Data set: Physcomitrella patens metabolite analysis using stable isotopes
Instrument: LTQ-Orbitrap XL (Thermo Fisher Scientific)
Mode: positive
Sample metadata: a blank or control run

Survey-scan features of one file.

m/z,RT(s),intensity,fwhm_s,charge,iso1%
152.017,1076,4.4e3,36,-,-
578.551,1076,3.0e3,21,-,-
159.006,1082,4.9e3,108,-,-
109.022,1082,3.9e3,134,-,-
578.522,1082,3.5e3,15,-,-
187.960,1084,4.8e3,114,-,-
226.159,1087,3.8e3,249,-,-
254.196,1089,1.4e4,10,-,-
209.138,1089,1.1e4,10,-,-
152.017,1092,4.6e3,28,-,-
328.160,1092,3.3e3,10,-,-
248.186,1092,3.1e3,90,-,-
238.165,1094,4.9e3,34,-,-
404.249,1094,4.5e3,18,-,-
578.174,1094,3.6e3,21,-,-
356.192,1094,3.1e3,16,-,-
578.398,1097,4.3e3,41,-,-
198.401,1102,5.3e3,26,-,-
102.034,1105,1.0e4,142,-,-
578.194,1105,3.9e3,23,-,-
205.143,1105,3.2e3,75,-,-
110.522,1107,5.8e3,23,-,-
110.008,1110,3.6e3,36,-,-
171.146,1110,3.1e3,52,-,-
282.191,1113,3.3e3,23,-,-
268.175,1113,3.0e3,47,-,-
185.117,1115,3.3e3,10,-,-
236.939,1120,3.3e3,114,-,-
110.522,1126,6.9e3,13,-,-
198.399,1126,4.9e3,31,-,-
341.181,1126,4.6e3,16,-,-
578.408,1126,3.9e3,18,-,-
192.976,1126,3.5e3,127,-,-
206.657,1126,3.3e3,10,-,-
578.279,1126,3.1e3,21,-,-
832.241,1128,4.0e3,93,1,67
222.149,1131,8.1e3,259,-,-
156.966,1131,4.4e3,106,-,-
112.018,1133,8.6e3,70,-,-
152.017,1133,5.4e3,31,-,-
